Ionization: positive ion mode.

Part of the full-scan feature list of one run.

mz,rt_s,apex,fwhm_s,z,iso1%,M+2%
384.306,383,9.6e3,4,1,22,-
337.273,383,2.7e4,4,1,20,-
547.234,383,1.9e4,4,1,22,-
214.917,383,1.8e4,5,1,7,-
531.269,383,1.8e4,3,1,21,-
123.040,383,8.2e3,7,-,-,-
112.977,383,7.0e3,7,-,-,-
473.267,384,3.0e4,4,1,22,-
81.520,384,1.8e4,7,-,-,-
278.218,384,1.2e4,3,-,-,-
570.343,384,7.9e3,5,1,30,-
167.012,384,7.5e3,5,-,-,-
374.196,384,7.0e3,3,1,23,-
295.227,384,1.3e4,3,1,20,-
359.190,384,9.4e3,3,-,-,-
285.221,384,8.1e3,3,-,-,-
130.966,384,6.8e3,8,-,-,-
214.089,384,3.4e4,7,-,-,-
124.086,384,2.5e4,6,-,-,-
84.960,384,1.7e4,5,-,-,-
142.976,384,1.7e4,6,-,-,-
143.996,384,9.3e3,5,-,-,-
507.299,384,8.8e3,4,2,46,-
343.225,384,7.4e3,2,1,30,-
97.991,385,2.1e4,7,-,-,-
158.027,385,2.0e4,7,-,-,-
90.507,385,1.3e4,7,-,-,-
110.008,385,9.2e3,5,-,-,-
626.375,385,8.5e3,4,1,29,-
279.096,385,1.1e4,3,-,-,-
782.569,385,6.1e3,4,1,43,-
329.247,386,1.2e4,4,1,25,-
470.385,386,8.3e3,3,-,-,-
301.608,386,8.2e3,3,2,39,-
305.247,386,2.3e4,3,-,-,-
284.330,386,1.0e4,2,-,-,-
629.315,386,1.8e4,3,1,21,-
278.604,386,9.9e3,3,-,-,-
480.817,386,4.8e4,2,1,45,-
260.133,386,4.5e4,3,-,-,-
251.642,386,2.6e4,3,2,33,-
457.203,386,2.1e4,2,-,-,-
498.231,386,2.0e4,3,-,-,-
539.278,386,1.3e4,3,2,50,-
623.298,386,1.2e4,10,-,-,-
481.930,386,1.1e4,2,-,-,-
536.230,386,1.1e4,3,-,-,-
778.930,386,7.8e3,3,2,78,-
510.355,386,7.0e3,4,-,-,-
314.641,386,6.3e3,5,-,-,-
308.294,387,2.1e4,3,1,22,-
512.317,387,1.6e4,3,2,63,-
322.631,387,1.6e4,6,2,35,-
959.607,387,1.3e4,2,1,42,-
528.363,387,9.5e3,5,-,-,-
419.254,387,6.8e3,3,-,-,-
485.264,387,4.7e4,6,1,20,-
997.562,387,4.5e4,2,-,-,-
372.346,387,2.2e4,3,1,22,-
757.923,387,1.1e4,2,2,70,-
422.300,387,1.1e4,3,-,-,-
426.566,388,4.9e4,3,1,8,-
955.547,388,4.8e4,3,1,43,17
289.658,388,1.7e4,5,-,-,-
533.843,388,1.1e4,3,-,-,-
470.289,388,1.0e4,2,2,68,-
282.652,388,9.1e3,3,-,-,-
590.331,388,7.0e3,6,1,45,-
939.570,388,6.7e3,3,1,68,-
271.650,388,6.5e3,4,-,-,-
524.157,388,3.2e4,2,-,-,-
184.072,388,2.2e4,4,-,-,-
239.636,388,1.7e4,3,-,-,-
526.887,388,1.4e4,2,-,-,-
917.599,388,1.3e4,2,1,45,-
802.002,388,1.2e4,3,2,89,-
510.287,388,1.0e4,3,1,33,-
533.343,388,8.8e3,2,1,32,-
518.773,388,8.4e3,3,-,-,-
770.960,388,7.4e3,3,2,88,-
240.099,388,6.6e3,7,-,-,-
715.896,388,6.1e3,3,-,-,-
625.456,388,4.3e4,3,1,28,-
736.918,388,1.7e4,2,2,79,-
508.286,388,1.3e4,3,2,48,-
518.778,388,9.2e3,3,-,-,-
981.619,388,8.7e3,2,1,64,-
442.312,388,6.6e3,4,-,-,-
956.067,388,6.4e3,2,1,38,-
284.295,389,4.2e4,3,1,18,-
717.943,389,4.0e4,3,2,70,-
417.236,389,3.4e4,3,1,20,-
491.311,389,3.3e4,3,2,67,-
439.942,389,3.3e4,2,-,-,-
875.587,389,3.1e4,2,1,43,13
521.329,389,3.0e4,3,2,51,-
395.257,389,1.2e4,3,1,22,-
449.784,389,1.2e4,3,2,82,-
897.562,389,1.2e4,2,1,60,-
460.500,389,1.1e4,3,-,-,-
477.776,389,1.1e4,3,-,-,-
442.535,389,8.8e3,1,-,-,-
759.973,389,8.5e3,2,-,-,-
509.287,389,7.2e3,3,2,40,-
709.956,389,6.6e3,3,2,82,-
660.529,389,6.3e3,3,1,40,-
479.300,389,4.5e4,4,2,46,-
364.261,389,2.5e4,3,1,22,-
474.227,389,2.2e4,4,-,-,-
482.760,389,2.1e4,2,-,-,-
230.638,389,1.3e4,4,-,-,-
870.489,389,1.1e4,3,1,44,-
728.933,389,7.8e3,3,2,79,-
468.256,389,6.4e3,3,-,-,-
456.219,389,3.3e4,4,-,-,-
251.149,389,1.2e4,4,-,-,-
476.746,389,1.2e4,4,-,-,-
494.219,389,1.0e4,4,1,34,-
451.212,389,8.9e3,4,-,-,-
694.887,389,8.8e3,2,2,73,-
507.281,389,7.2e3,3,-,-,-
520.318,390,4.8e4,2,2,38,-
247.630,390,8.9e3,4,2,24,-
471.324,390,8.3e3,3,-,-,-
480.741,390,4.5e4,2,-,-,-
480.853,390,2.0e4,2,1,42,-
566.315,390,8.7e3,4,1,26,-
470.303,390,7.9e3,2,-,-,-
539.242,390,7.2e3,4,-,-,-
530.324,390,6.2e3,3,-,-,-
506.277,390,1.3e4,6,-,-,-
564.298,391,1.8e4,3,-,-,-
443.252,391,9.4e3,3,-,-,-
562.243,391,7.0e3,9,-,-,-
301.625,391,6.2e3,3,-,-,-
572.373,391,4.8e4,3,1,24,-
548.371,391,4.5e4,2,1,25,-
303.231,391,2.9e4,3,1,21,-
570.352,391,1.6e4,3,1,29,-
629.314,391,1.1e4,7,1,25,-
305.662,391,6.4e3,3,-,-,-
594.352,392,1.6e4,2,1,31,20
300.991,392,8.4e3,4,1,16,15
708.489,392,8.2e3,42,-,-,-
363.318,392,6.0e3,3,-,-,-
406.275,393,2.4e4,3,1,19,-
468.309,393,1.5e4,5,1,19,-
399.176,393,9.0e3,3,1,22,-
581.308,394,3.0e4,5,1,26,-
637.266,394,2.0e4,5,1,24,7
97.991,394,1.8e4,30,-,-,-
361.233,394,1.5e4,31,-,-,-
319.137,394,1.3e4,6,2,28,-
411.093,394,1.1e4,3,1,36,22
563.298,394,1.1e4,5,-,-,-
621.299,394,1.9e4,6,1,28,-
524.297,394,4.6e4,6,-,-,-
274.656,395,1.9e4,5,2,29,-
327.234,395,9.4e3,2,-,-,-
533.342,395,1.0e4,2,-,-,-
512.307,396,1.2e4,3,2,64,-
532.354,396,4.0e4,2,-,-,-
518.322,396,8.9e3,4,-,-,-
252.640,396,1.2e4,5,-,-,-
461.230,396,9.0e3,4,-,-,-
565.255,397,8.8e3,5,-,-,-
501.230,397,6.7e3,3,-,-,-
343.222,397,2.0e4,3,1,20,-
483.286,397,4.5e4,3,2,54,-
464.814,397,4.2e4,3,1,39,-
292.300,397,3.1e4,4,1,21,-
414.357,397,2.0e4,3,-,-,-
482.234,397,1.9e4,4,-,-,-
270.605,397,1.1e4,2,2,29,-
310.309,397,1.1e4,4,1,19,-
446.302,397,1.0e4,4,1,22,-
520.234,397,9.3e3,4,1,42,49
365.303,397,6.7e3,3,1,34,-
465.921,397,6.2e3,2,-,-,-
532.380,398,3.2e4,2,-,-,-
243.644,398,2.0e4,5,2,37,-
443.247,398,1.9e4,4,-,-,-
592.327,398,1.4e4,3,1,28,-
471.284,398,1.3e4,3,-,-,-
358.367,398,1.2e4,3,1,27,14
965.563,398,1.2e4,3,1,50,24
270.609,398,1.1e4,5,-,-,-
508.784,398,1.0e4,2,-,-,-
390.275,398,6.9e3,4,1,28,-
615.338,398,6.6e3,3,-,-,-
505.319,398,2.8e4,3,2,48,-
525.822,398,1.2e4,3,2,46,-
265.676,398,1.2e4,4,-,-,-
441.211,398,1.2e4,5,1,22,-
547.345,398,8.6e3,3,2,39,-
780.516,398,6.7e3,1,1,43,-
525.314,398,2.7e4,2,2,40,-
586.326,398,1.6e4,3,1,24,10
570.598,398,9.3e3,2,-,-,-
315.642,398,6.6e3,5,2,27,-
528.340,399,4.6e4,4,1,19,-
548.608,399,4.3e4,2,1,5,-
632.325,399,1.4e4,4,1,28,-
285.674,399,9.9e3,3,2,37,-
655.331,399,8.3e3,3,1,26,-
272.659,399,2.7e4,3,2,29,-
279.233,399,8.3e3,2,1,18,-
450.296,399,1.2e4,4,-,-,-
253.633,399,1.1e4,4,-,-,-
490.291,399,8.3e3,3,-,-,-
371.266,400,1.0e4,8,-,-,-
368.352,400,7.0e3,3,-,-,-
335.256,400,6.9e3,3,-,-,-
317.247,400,6.7e3,3,1,26,-
736.483,400,7.5e3,3,1,37,-
510.585,401,3.8e4,3,1,5,-
594.309,401,1.8e4,2,1,27,-
283.661,401,1.1e4,3,-,-,-
473.264,401,7.6e3,3,1,20,-
123.040,401,7.6e3,31,-,-,-
316.631,401,6.9e3,3,1,17,-
331.262,401,1.1e4,8,-,-,-
692.459,402,6.8e3,3,1,41,-
297.242,402,6.5e3,3,1,20,-
371.274,402,3.6e4,3,1,18,3
305.269,402,3.5e4,3,1,16,86
350.326,402,2.1e4,3,1,21,-
349.295,402,1.8e4,3,-,-,-
467.327,403,1.0e4,3,-,-,-
151.096,403,8.4e3,3,-,-,-
345.195,403,7.1e3,3,1,21,-
464.703,403,1.9e4,3,1,6,-
228.233,403,4.9e4,3,1,14,-
542.441,403,1.5e4,3,1,31,-
483.286,403,1.0e4,3,2,58,-
441.204,403,6.2e3,4,1,26,-
474.294,404,1.7e4,5,1,27,-
279.233,404,8.8e3,6,-,-,-
452.530,404,8.7e3,3,-,-,-
319.224,404,8.2e3,6,-,-,-
245.635,404,1.8e4,5,-,-,-
496.371,404,1.1e4,2,1,24,-
447.217,404,8.5e3,4,1,22,-
494.359,404,2.5e4,2,1,24,-
490.262,404,8.5e3,3,-,-,-
438.300,405,6.6e3,8,-,-,-
345.243,406,6.7e3,3,1,25,-
590.427,406,6.4e3,4,1,35,-
143.996,406,9.3e3,29,-,-,-
367.223,406,7.3e3,3,1,25,-
84.959,406,2.2e4,31,-,-,-
81.520,407,1.7e4,32,-,-,-
495.325,407,6.3e3,3,-,-,-
537.369,408,2.4e4,3,1,17,-
558.352,408,1.7e4,3,1,27,-
485.233,408,1.4e4,3,-,-,-
264.644,408,1.4e4,3,2,28,-
546.397,408,6.8e3,5,1,31,-
556.375,408,6.7e3,3,1,34,-
349.273,408,6.1e3,3,1,31,-
394.271,408,2.4e4,3,1,23,-
512.310,408,2.2e4,3,1,20,5
287.662,408,1.5e4,3,-,-,-
264.640,408,1.4e4,3,2,28,-
286.674,408,1.1e4,3,-,-,-
490.557,408,9.0e3,2,-,-,-
528.277,408,8.5e3,3,1,30,-
372.285,408,7.4e3,3,1,25,-
532.382,409,4.9e4,18,1,24,-
214.917,409,1.7e4,29,-,-,-
142.976,409,1.5e4,31,-,-,-
331.262,409,1.2e4,7,1,18,-
644.376,409,1.2e4,4,1,32,9
751.416,410,1.3e4,3,1,44,-
313.272,410,8.8e3,7,-,-,-
167.011,410,7.5e3,31,-,-,-
360.361,410,1.5e4,3,1,26,-
303.231,410,8.7e3,3,1,23,-
507.267,410,6.5e3,6,-,-,-
245.635,411,2.6e4,3,2,24,-
474.295,411,3.3e4,3,1,18,-
452.530,411,2.0e4,2,-,-,-
574.386,411,1.2e4,3,1,34,-
447.217,411,1.2e4,3,1,22,-
280.297,411,6.1e3,3,-,-,-
428.585,411,1.1e4,2,-,-,-
496.374,412,2.8e4,3,1,23,-
324.290,412,1.7e4,3,1,20,-
450.355,412,1.4e4,3,1,26,-
346.269,412,1.4e4,3,1,23,-
494.359,412,3.0e4,3,1,22,-
516.344,412,6.8e3,3,1,25,-
504.307,413,3.8e4,3,1,20,-
480.308,413,6.7e3,3,1,24,-
260.638,413,2.9e4,4,2,33,-
520.273,413,1.7e4,3,1,21,-
477.228,413,1.1e4,3,-,-,-
482.551,413,6.5e3,2,-,-,-
487.282,414,8.0e3,2,-,-,-
184.072,414,1.9e4,3,-,-,-
562.328,414,1.6e4,3,1,28,12
631.329,414,9.2e3,3,1,26,-
290.669,414,8.2e3,3,2,29,-
546.593,414,7.8e3,2,-,-,-
364.250,414,6.3e3,3,-,-,-
524.607,415,5.1e4,3,1,8,-
608.323,415,2.7e4,3,1,31,7
323.638,415,1.0e4,3,2,33,-
524.785,415,9.9e3,2,-,-,-
506.359,415,9.4e3,3,-,-,-
240.099,415,9.3e3,3,-,-,-
625.313,415,8.0e3,2,-,-,-
543.345,415,7.2e3,2,2,67,-
305.246,416,8.0e3,6,1,22,-
400.378,417,1.6e4,3,1,25,-
184.984,417,6.8e3,23,-,-,-
478.330,417,4.0e4,3,1,20,-
225.911,418,8.3e3,22,-,-,-
99.512,418,7.4e3,25,-,-,-
115.963,418,7.0e3,32,1,11,-
158.027,418,2.2e4,33,-,-,-
110.008,418,1.0e4,31,-,-,-
309.203,418,9.1e3,3,-,-,-
140.998,418,1.1e4,33,-,-,-
449.289,419,1.6e4,3,-,-,-
125.083,419,6.7e3,16,-,-,-
627.534,419,6.0e3,22,-,-,-
508.341,420,3.3e4,3,1,23,5
628.381,420,2.5e4,4,1,27,9
367.320,420,1.7e4,4,-,-,-
441.188,420,1.1e4,3,1,22,-
368.259,420,7.4e3,3,-,-,-
448.290,420,1.2e4,2,-,-,-
752.516,420,1.1e4,3,1,39,24
294.671,420,8.4e3,2,2,33,-
385.293,420,7.1e3,3,-,-,-
480.404,420,6.4e3,4,1,34,-
725.557,421,4.9e4,2,1,31,13
782.566,421,3.0e4,3,-,-,-
566.275,421,2.1e4,2,1,31,-
780.551,421,1.1e4,3,1,31,-
808.584,421,9.8e3,2,1,40,-
516.346,421,9.0e3,3,1,24,-
778.536,421,7.3e3,2,1,33,-
804.549,421,6.9e3,2,1,42,-
461.264,421,3.6e4,3,1,21,6
538.245,421,2.7e4,3,1,25,38
518.256,421,1.5e4,3,-,-,-
520.773,421,9.1e3,3,-,-,-
760.927,421,8.1e3,2,-,-,-
512.282,421,7.7e3,2,2,64,-
583.268,421,6.6e3,3,1,25,-
529.253,421,6.1e3,2,2,53,-
963.640,422,4.2e4,3,1,48,12
310.309,422,3.8e4,3,1,19,-
504.535,422,2.3e4,2,-,-,-
269.643,422,2.3e4,2,2,28,-
464.534,422,1.9e4,3,-,-,-
273.163,422,1.5e4,4,-,-,-
985.612,422,1.3e4,3,1,57,26
421.270,422,1.1e4,3,1,22,-
500.245,422,1.0e4,3,-,-,-
493.812,422,9.7e3,3,2,72,-
290.140,422,9.0e3,4,-,-,-
483.945,422,1.8e4,3,-,-,-
252.649,422,6.3e3,3,-,-,-
541.295,422,1.1e4,3,2,45,-
781.952,422,9.1e3,2,2,77,-
500.800,422,8.3e3,3,-,-,-
514.333,423,3.4e4,3,2,67,-
531.308,423,1.9e4,3,2,58,-
794.992,423,9.7e3,3,2,88,-
533.307,423,7.6e3,3,2,38,-
273.674,423,1.7e4,3,2,43,-
184.072,423,2.7e4,4,-,-,-
294.188,423,2.7e4,3,2,43,-
528.918,423,2.3e4,3,-,-,-
530.373,423,2.3e4,3,-,-,-
797.039,423,1.7e4,3,2,114,-
806.541,423,1.2e4,2,-,-,-
814.009,423,1.1e4,2,2,91,-
552.334,424,4.5e4,3,2,46,-
290.663,424,4.5e4,4,-,-,-
535.859,424,4.4e4,3,1,12,-
535.356,424,3.9e4,3,1,34,-
554.336,424,2.5e4,3,2,55,-
311.162,424,1.5e4,4,2,35,-
303.192,424,1.2e4,4,2,43,-
375.214,424,1.2e4,3,3,60,-
291.646,424,1.0e4,4,2,34,-
283.175,424,9.8e3,5,-,-,-
312.161,424,7.3e3,4,2,30,-
272.656,424,6.9e3,2,-,-,-
543.583,424,6.6e3,2,-,-,-
571.306,424,6.4e3,3,2,59,-
808.029,424,2.2e4,3,2,95,-
291.169,424,1.2e4,5,-,-,-
839.523,424,9.9e3,3,2,76,-
289.647,424,6.5e3,3,-,-,-
272.659,424,6.3e3,4,-,-,-
